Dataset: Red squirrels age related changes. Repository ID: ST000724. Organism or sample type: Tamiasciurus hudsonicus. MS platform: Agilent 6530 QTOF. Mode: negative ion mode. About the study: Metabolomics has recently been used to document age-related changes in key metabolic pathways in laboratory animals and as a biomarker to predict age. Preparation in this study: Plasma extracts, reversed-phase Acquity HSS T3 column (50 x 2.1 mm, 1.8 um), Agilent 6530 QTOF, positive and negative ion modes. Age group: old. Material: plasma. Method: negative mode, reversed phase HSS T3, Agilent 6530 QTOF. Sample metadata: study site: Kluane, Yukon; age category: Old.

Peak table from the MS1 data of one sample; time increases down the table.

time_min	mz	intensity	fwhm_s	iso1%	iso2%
1.88	391.939	2.2e3	6	32	71
1.88	803.234	1.7e3	4	51	-
1.88	615.095	4.0e3	7	-	-
1.88	625.121	2.9e3	5	-	-
1.88	379.085	2.7e3	18	-	-
1.89	197.055	5.9e3	15	14	-
1.89	397.033	1.9e3	7	-	-
1.89	450.109	1.8e3	7	-	-
1.89	393.021	1.3e3	4	-	-
1.90	129.019	3.9e3	16	-	-
1.90	187.027	3.3e3	17	-	-
1.91	285.916	1.4e3	9	-	-
1.92	322.882	1.6e3	5	-	-
1.92	413.130	1.3e3	4	-	-
1.93	195.811	4.9e3	16	-	-
1.93	228.031	2.8e3	3	-	-
1.93	320.886	1.8e3	6	-	-
1.93	199.804	2.5e3	16	-	-
1.93	213.890	1.3e3	4	-	-
1.93	218.003	1.3e3	5	-	-
1.94	197.807	5.8e3	18	-	-
1.96	269.916	1.7e3	6	28	-
1.98	157.013	2.5e3	17	-	-
2.01	215.884	1.4e3	20	-	-
2.02	160.059	1.6e3	3	-	-
2.03	213.889	1.8e3	28	-	-
2.03	365.020	4.8e3	8	-	-
2.05	210.076	4.0e3	5	17	-
2.07	259.816	2.3e3	34	-	-
2.07	146.981	1.6e3	26	-	-
2.07	294.120	1.4e3	12	-	-
2.07	180.972	1.3e3	35	-	-
2.09	207.836	1.9e3	35	-	-
2.11	145.012	1.5e3	7	-	-
2.13	131.035	7.3e3	5	-	-
2.13	213.038	2.0e3	6	-	-
2.13	269.915	1.8e3	3	-	-
2.13	203.009	1.5e3	4	-	-
2.14	87.009	2.9e3	6	-	-
2.14	127.039	1.7e3	6	-	-
2.14	251.079	1.6e3	5	-	-
2.15	267.070	1.9e3	4	-	-
2.16	225.060	2.3e3	24	-	-
2.16	265.034	2.0e3	5	-	-
2.16	190.927	1.5e3	38	-	-
2.17	177.023	1.4e3	5	-	-
2.18	197.023	1.3e3	8	-	-
2.18	147.066	3.8e3	15	8	-
2.21	217.031	1.3e3	4	-	-
2.22	204.087	1.5e3	3	-	-
2.23	345.106	1.4e3	5	-	-
2.23	265.038	2.6e3	5	-	-
2.23	191.050	2.5e3	4	-	-
2.23	133.050	1.8e3	12	-	-
2.23	327.025	1.3e3	10	-	-
2.24	275.064	6.4e3	10	15	-
2.25	293.055	1.8e3	4	-	-
2.27	185.041	1.3e3	9	-	-
2.29	117.055	5.5e3	9	13	-
2.30	174.991	1.5e3	7	-	-
2.33	365.134	1.4e3	7	-	-
2.34	183.027	5.2e3	14	10	-
2.34	172.998	2.9e3	13	-	-
2.35	283.069	2.0e3	6	-	-
2.38	157.012	1.8e3	15	-	-
2.38	191.019	1.4e3	10	-	-
2.40	205.839	2.3e3	35	-	-
2.42	277.086	2.1e3	5	-	-
2.48	129.018	1.4e3	8	-	-
2.48	365.018	1.3e3	4	-	-
2.49	216.982	8.0e3	5	9	-
2.49	289.942	3.7e3	4	-	-
2.49	275.054	2.6e3	4	-	-
2.49	120.996	2.3e3	6	-	-
2.49	175.060	2.3e3	4	-	-
2.49	207.050	2.0e3	56	-	-
2.49	326.910	1.6e3	5	-	-
2.50	215.033	7.5e3	4	8	46
2.50	293.054	4.3e3	4	-	-
2.50	289.944	4.2e3	4	-	-
2.50	291.942	3.0e3	3	-	-
2.50	188.092	2.2e3	4	-	-
2.50	445.120	1.8e3	7	-	-
2.50	324.912	1.6e3	6	-	-
2.51	564.193	2.6e3	4	28	-
2.51	295.048	2.3e3	5	-	-
2.51	683.268	2.0e3	6	49	-
2.51	344.134	1.9e3	8	-	-
2.51	419.048	1.4e3	5	-	-
2.52	224.028	2.7e3	9	-	-
2.52	300.046	2.3e3	10	-	-
2.52	290.015	1.6e3	8	-	-
2.54	284.017	2.8e3	9	-	-
2.54	245.113	2.5e3	5	-	-
2.55	294.031	2.9e3	9	-	-
2.56	222.030	7.8e3	9	-	-
2.56	260.059	3.6e3	8	24	-
2.56	109.029	3.5e3	8	11	-
2.56	147.049	2.6e3	5	-	-
2.56	329.149	1.4e3	6	-	-
2.56	538.196	1.3e3	7	38	-
2.57	376.046	2.5e3	6	22	-
2.57	413.102	2.1e3	7	22	-
2.57	200.049	2.0e3	8	-	-
2.57	276.084	1.4e3	7	-	-
2.58	419.118	2.4e3	8	29	-
2.58	175.058	1.3e3	4	-	-
2.58	310.002	1.3e3	10	-	-
2.58	59.013	1.6e3	8	-	-
2.58	429.075	1.5e3	7	-	-
2.59	237.067	1.8e3	9	-	-
2.60	246.946	1.5e3	9	-	-
2.63	144.067	5.2e3	11	-	-
2.64	120.997	2.3e3	5	-	-
2.64	309.109	1.3e3	7	-	-
2.65	256.973	1.8e3	13	-	-
2.69	257.819	3.3e3	53	-	-
2.70	255.822	3.6e3	53	-	-
2.75	164.943	1.9e3	14	-	-
2.79	313.059	2.2e3	5	19	-
2.80	207.836	2.1e3	54	-	-
2.80	313.055	1.8e3	4	23	-
2.80	190.928	1.5e3	10	-	-
2.82	241.082	1.8e3	6	-	-
2.83	277.060	4.4e3	5	-	-
2.83	279.057	1.5e3	7	-	-
2.83	287.088	4.5e3	10	17	-
2.83	164.939	2.0e3	11	-	-
2.84	236.096	5.0e3	9	16	-
2.85	145.051	3.4e3	18	-	-
2.88	309.108	2.1e3	5	-	-
2.88	87.045	1.8e3	4	-	-
2.89	223.028	3.0e3	6	-	-
2.89	291.015	2.6e3	5	-	-
2.89	280.987	1.7e3	5	-	-
2.89	259.005	1.7e3	6	-	-
2.89	146.981	1.4e3	25	-	-
2.90	164.836	2.8e3	57	-	-
2.92	73.030	1.8e3	10	-	-
2.93	225.071	1.4e3	5	-	-
2.94	233.013	2.0e3	12	-	-
2.96	174.956	4.5e3	29	-	-
2.96	315.075	1.6e3	6	-	-
3.00	161.079	4.5e3	9	-	-
3.01	279.107	1.7e3	5	-	-
3.02	220.065	1.8e3	7	-	-
3.04	164.940	2.0e3	23	-	-
3.05	208.061	2.1e3	5	-	-
3.05	215.033	1.8e3	26	-	-
3.06	185.043	2.8e3	12	-	-
3.07	130.087	1.5e3	9	-	-
3.07	87.045	1.4e3	6	-	-
3.08	140.989	2.2e3	5	-	-
3.08	246.997	1.5e3	7	-	-
3.09	461.094	3.9e3	10	21	-
3.10	141.015	1.3e3	6	-	-
3.12	240.979	1.5e3	6	-	-
3.13	205.839	2.3e3	55	-	-
3.14	380.164	2.6e3	6	22	-
3.15	140.986	2.7e3	63	-	-
3.15	321.091	1.3e3	6	-	-
3.16	230.995	1.5e3	7	-	-
3.18	180.973	1.6e3	58	-	-
3.18	207.048	1.5e3	8	-	-
3.22	217.016	2.6e3	12	-	-
3.22	190.927	1.6e3	43	-	-
3.23	180.015	1.3e3	8	-	-
3.24	149.025	1.6e3	9	-	-
3.25	174.962	4.4e3	6	-	-
3.28	141.016	1.5e3	8	-	-
3.28	259.816	1.4e3	22	-	-
3.33	178.977	2.0e3	60	-	-
3.34	174.956	4.7e3	19	-	-
3.35	313.091	1.8e3	5	-	-
3.38	254.080	5.8e3	9	14	33
3.38	286.091	4.6e3	9	17	-
3.38	276.061	3.0e3	8	20	36
3.38	343.976	1.5e3	4	-	-
3.38	437.214	2.0e3	3	-	-
3.43	212.003	7.1e3	7	-	-
3.43	211.061	3.9e3	6	-	-
3.44	176.038	2.6e3	6	-	-
3.47	102.956	1.3e3	56	-	-
3.50	194.046	2.0e3	9	-	-
3.55	257.099	1.8e3	6	18	-
3.55	177.010	1.3e3	5	-	-
3.56	185.043	6.0e3	7	7	-
3.56	242.935	1.9e3	4	-	-
3.57	175.013	3.6e3	7	-	-
3.59	213.038	6.7e3	9	-	-
3.59	205.006	1.8e3	5	-	-
3.59	224.991	1.5e3	5	-	-
3.59	235.018	1.5e3	4	-	-
3.60	461.094	6.3e3	5	21	-
3.60	285.095	4.4e3	5	16	-
3.60	203.009	4.4e3	9	-	-
3.60	229.004	1.3e3	6	-	-
3.61	167.032	7.2e3	9	-	-
3.61	313.090	5.1e3	8	14	-
3.61	71.051	2.0e3	8	-	-
3.61	329.057	1.5e3	7	-	-
3.62	274.041	6.2e3	8	18	-
3.62	215.034	2.3e3	23	-	-
3.62	345.121	2.0e3	4	-	-
3.63	217.020	4.2e3	8	-	-
3.63	181.027	3.7e3	8	-	-
3.63	289.095	1.6e3	3	-	-
3.63	237.044	2.1e3	6	-	-
3.65	393.105	3.3e3	8	-	-
3.65	61.989	1.5e3	9	-	-
3.66	249.088	2.0e3	7	-	-
3.66	301.066	1.9e3	9	-	-
3.67	83.051	4.8e3	7	-	-
3.67	577.188	1.9e3	5	33	83
3.67	262.045	1.8e3	7	-	-
3.67	395.102	1.8e3	8	-	-
3.68	433.145	5.0e3	6	25	-
3.68	127.040	2.7e3	8	-	-
3.68	265.037	2.5e3	7	-	-
3.68	189.076	2.4e3	7	-	-
3.68	387.088	2.2e3	7	26	71
3.68	191.020	1.9e3	6	-	-
3.68	839.310	1.7e3	6	69	-
3.68	264.044	1.6e3	7	-	-
3.68	487.113	1.6e3	8	-	-
3.68	230.013	1.5e3	10	-	-
3.68	248.060	1.3e3	5	-	-
3.68	841.304	3.4e3	6	58	83
3.68	657.221	2.4e3	5	-	-
3.68	870.258	2.4e3	6	60	80
3.68	101.061	2.3e3	7	-	-
3.68	655.223	1.8e3	6	46	-
3.68	651.204	1.8e3	6	38	52
3.68	667.178	1.5e3	6	37	62
3.68	116.051	1.4e3	4	-	-
3.68	499.063	1.4e3	7	-	-
3.68	497.137	1.3e3	6	37	96
3.69	243.051	4.0e3	6	-	-
3.69	868.263	1.3e3	6	56	-
3.70	299.072	3.5e3	8	20	-
3.70	161.046	2.3e3	72	-	-
3.70	489.107	2.2e3	7	32	-
3.70	322.006	1.6e3	5	-	-
3.71	333.040	1.8e3	10	-	-
3.71	491.115	1.7e3	8	36	67
3.71	187.061	1.6e3	7	-	-
3.72	253.062	4.1e3	6	-	-
3.72	288.059	1.3e3	4	-	-
3.72	144.066	1.3e3	10	-	-
3.73	215.033	2.7e3	13	-	-
3.73	339.059	1.7e3	6	-	-
3.74	129.056	1.5e3	11	-	-
3.74	217.028	1.4e3	6	-	-
3.78	207.051	1.6e3	38	-	-
3.78	164.936	1.3e3	8	-	-
3.80	217.031	1.4e3	6	-	-
3.82	354.120	2.4e3	4	-	-
3.85	258.044	3.2e3	10	-	-
3.88	292.086	1.9e3	7	-	-
3.89	190.928	1.4e3	70	-	-
3.92	249.037	3.0e3	11	13	-
3.92	239.009	1.7e3	10	-	-
3.94	311.077	1.9e3	6	-	-
3.94	281.100	2.5e3	6	21	-
3.94	400.161	2.4e3	3	-	-
3.94	164.934	1.3e3	6	-	-
3.95	264.110	4.3e3	3	20	-
3.95	473.193	2.2e3	4	27	45
3.95	332.097	1.3e3	4	-	-
3.96	256.029	2.8e3	13	-	-
3.97	422.113	2.1e3	4	19	-
3.99	203.002	5.7e3	7	-	-
4.03	292.086	1.8e3	7	-	-
4.04	156.066	6.2e3	7	-	-
4.06	215.032	1.4e3	7	-	-
4.09	343.021	3.4e3	8	15	30
4.10	571.130	5.5e3	4	31	8
4.10	164.835	2.5e3	18	-	-
4.10	593.116	2.3e3	4	35	-
4.10	375.031	1.5e3	12	-	-
4.14	137.024	3.9e3	5	-	-
4.14	151.040	1.6e3	10	-	-
4.16	215.035	1.5e3	4	-	-
4.16	308.082	1.3e3	4	-	-
4.18	190.054	6.9e3	8	-	-
4.18	197.023	1.5e3	20	-	-
4.19	212.001	2.3e3	7	-	-
4.19	186.056	1.6e3	6	-	-
4.19	245.128	1.3e3	5	-	-
4.24	180.973	1.5e3	61	-	-
4.24	164.932	1.5e3	4	-	-
4.26	258.992	4.6e3	12	-	-
4.28	343.104	1.3e3	5	-	-
4.29	247.029	5.1e3	8	12	-
4.30	131.071	1.7e3	7	-	-
4.30	242.943	1.3e3	39	-	-
4.31	164.929	1.4e3	8	-	-
4.31	102.956	1.3e3	62	-	-
4.33	222.076	4.5e3	5	13	-
4.33	215.026	2.2e3	8	-	-
4.35	269.067	6.0e3	10	-	-
4.38	164.932	1.4e3	7	-	-
4.39	158.082	3.2e3	9	-	-
4.44	259.129	1.3e3	3	-	-
4.44	258.999	4.4e3	5	-	-
4.45	127.040	1.7e3	7	-	-
4.45	289.895	1.3e3	8	-	-
4.46	254.929	2.0e3	8	-	-
4.47	187.014	4.8e3	10	6	-
4.47	161.045	2.2e3	63	-	-
4.48	281.101	4.0e3	7	-	-
4.49	145.043	2.9e3	5	-	-
4.49	265.031	1.6e3	9	-	-
4.51	259.005	2.7e3	3	-	-
4.52	189.011	1.8e3	10	-	-
4.53	393.131	5.8e3	5	16	-
4.57	332.059	1.6e3	4	-	-
4.63	297.056	5.8e3	11	19	-
4.63	207.930	1.3e3	38	-	-
4.64	384.130	1.7e3	5	20	-
4.70	244.996	2.0e3	11	-	-
4.71	259.129	5.7e3	7	16	-
4.73	131.070	2.2e3	5	-	-
4.75	244.000	3.1e3	14	-	-
4.76	250.034	1.4e3	4	-	-
4.77	138.056	6.2e3	6	-	-
4.78	182.045	4.2e3	6	-	-
4.79	249.089	1.3e3	8	-	-
4.82	219.027	1.3e3	6	-	-
4.82	401.109	1.3e3	5	-	-
4.84	151.039	4.9e3	6	-	-
4.85	311.882	1.4e3	5	-	-
4.86	254.929	2.2e3	11	-	-
4.86	313.878	1.4e3	6	-	-
4.87	187.014	4.4e3	11	-	-
4.87	164.835	2.8e3	12	-	-
4.87	259.012	2.3e3	10	-	-
4.87	189.012	1.8e3	12	-	-
4.87	256.928	1.6e3	4	-	-
4.88	326.088	7.0e3	9	18	-
4.88	281.101	5.1e3	7	-	-
4.88	245.005	2.2e3	3	-	-
4.89	265.072	5.2e3	8	14	-
4.89	313.093	2.7e3	5	-	-
4.89	162.839	8.1e3	12	4	-
4.89	289.898	2.6e3	8	-	-
4.89	224.092	2.3e3	5	-	-
4.89	331.099	1.6e3	7	-	-
4.90	291.894	2.6e3	8	-	-
4.90	303.923	1.9e3	7	-	-
4.91	259.815	1.6e3	12	-	-
4.91	305.921	1.3e3	7	-	-
4.91	388.056	1.3e3	7	-	-
4.92	255.822	4.6e3	12	-	-
4.92	308.113	4.1e3	5	-	-
4.92	134.061	4.0e3	6	10	-
4.93	379.091	7.6e3	5	23	-
4.93	236.009	7.0e3	7	-	-
4.93	214.027	6.9e3	7	-	-
4.93	338.893	4.4e3	6	13	104
4.93	238.006	2.4e3	7	-	-
4.93	175.062	2.2e3	6	-	-
4.93	308.007	1.7e3	7	-	-
4.93	398.904	1.6e3	6	-	-
4.93	165.022	1.6e3	8	-	-
4.93	261.043	1.5e3	9	-	-
4.93	197.807	1.5e3	7	-	-
4.93	342.887	1.5e3	4	-	-
4.93	314.026	1.4e3	6	-	-
4.94	257.819	4.7e3	10	-	-
4.94	216.025	2.3e3	7	-	-
4.94	195.811	1.5e3	7	-	-
4.99	205.839	2.0e3	29	-	-
4.99	189.075	1.4e3	7	-	-
4.99	175.061	3.0e3	3	-	-
5.00	287.023	1.7e3	9	-	-
5.03	308.079	2.3e3	6	-	-
5.04	207.837	2.1e3	29	-	-
5.07	121.029	6.6e3	5	-	-
5.11	211.061	1.6e3	9	-	-
5.12	215.033	1.9e3	47	-	-
5.17	137.024	7.6e3	5	10	-
5.17	293.114	2.6e3	8	20	-
5.18	164.930	1.6e3	29	-	-
5.22	273.007	5.9e3	13	-	-
5.24	815.238	1.7e3	7	46	-
5.24	242.993	1.3e3	4	-	-
5.24	207.050	1.5e3	67	-	-
5.27	257.072	1.5e3	5	-	-
5.29	134.865	1.8e3	232	-	-
5.31	180.973	1.6e3	26	-	-
5.34	261.103	6.1e3	4	17	33
5.35	259.109	2.7e3	4	26	-
5.38	151.040	1.9e3	5	-	-
5.38	107.050	1.3e3	5	-	-
5.39	479.120	1.5e3	9	29	-
5.44	222.015	1.5e3	12	-	-
5.45	264.907	2.8e3	6	-	-
5.45	226.935	1.4e3	5	-	-
5.46	197.008	3.6e3	5	-	-
